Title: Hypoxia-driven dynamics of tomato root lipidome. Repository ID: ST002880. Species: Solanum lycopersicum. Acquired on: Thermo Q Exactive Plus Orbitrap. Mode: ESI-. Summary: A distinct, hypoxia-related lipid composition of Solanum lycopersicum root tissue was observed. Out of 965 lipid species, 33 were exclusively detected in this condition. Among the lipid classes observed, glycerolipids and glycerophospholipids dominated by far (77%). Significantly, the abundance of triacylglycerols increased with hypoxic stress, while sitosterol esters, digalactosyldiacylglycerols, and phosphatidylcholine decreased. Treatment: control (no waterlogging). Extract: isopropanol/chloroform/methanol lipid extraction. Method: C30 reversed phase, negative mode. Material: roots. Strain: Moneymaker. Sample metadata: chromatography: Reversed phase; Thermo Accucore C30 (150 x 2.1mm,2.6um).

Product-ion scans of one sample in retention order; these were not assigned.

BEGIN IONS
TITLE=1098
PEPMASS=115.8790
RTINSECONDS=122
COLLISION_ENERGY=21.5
99.9243 100
70.6564 16
END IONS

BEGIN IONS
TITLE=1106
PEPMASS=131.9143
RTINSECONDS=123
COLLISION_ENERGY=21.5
115.9193 100
100.9321 5
99.9243 29
END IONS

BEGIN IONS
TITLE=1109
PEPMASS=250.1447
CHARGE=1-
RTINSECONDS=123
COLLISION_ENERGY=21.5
250.1445 100
212.9111 2
129.0185 2
86.1117 2
69.0280 37
59.9143 1
END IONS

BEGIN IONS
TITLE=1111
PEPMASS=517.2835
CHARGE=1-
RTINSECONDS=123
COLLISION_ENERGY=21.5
517.2836 100
503.8743 2
446.0591 2
355.0300 2
281.0411 2
216.8560 2
153.8204 2
150.0620 2
106.0253 2
70.8817 2
END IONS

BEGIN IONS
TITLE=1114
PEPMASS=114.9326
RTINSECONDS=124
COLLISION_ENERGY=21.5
114.9326 100
99.9243 69
97.9297 7
68.9977 2
68.9944 10
55.0086 2
END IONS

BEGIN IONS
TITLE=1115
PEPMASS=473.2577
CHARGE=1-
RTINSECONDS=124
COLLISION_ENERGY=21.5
473.2577 100
409.8112 2
290.1444 2
84.0384 2
74.9711 2
END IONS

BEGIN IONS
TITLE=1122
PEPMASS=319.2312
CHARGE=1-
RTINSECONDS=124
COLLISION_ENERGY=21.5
319.2310 100
133.3771 1
124.4003 1
119.3664 1
101.5616 1
97.2680 1
90.9743 1
78.9579 1
70.1306 11
60.1047 1
53.1293 1
50.7401 1
END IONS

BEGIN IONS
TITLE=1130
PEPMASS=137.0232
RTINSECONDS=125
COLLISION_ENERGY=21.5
137.0232 100
93.0330 61
END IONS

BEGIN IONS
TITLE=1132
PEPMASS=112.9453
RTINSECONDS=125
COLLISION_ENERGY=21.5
68.9942 100
END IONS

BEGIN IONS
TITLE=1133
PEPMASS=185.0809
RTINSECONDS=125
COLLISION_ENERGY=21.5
185.0810 18
169.9898 4
156.8941 8
143.8910 4
141.0906 24
140.8990 4
123.0802 4
68.9777 100
END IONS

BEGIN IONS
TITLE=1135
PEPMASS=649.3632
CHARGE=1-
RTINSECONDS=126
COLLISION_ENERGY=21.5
649.3627 100
464.0193 3
422.1264 3
387.0002 3
379.1766 3
281.8156 3
END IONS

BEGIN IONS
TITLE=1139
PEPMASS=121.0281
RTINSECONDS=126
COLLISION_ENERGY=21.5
121.0281 100
109.9834 1
95.0597 1
END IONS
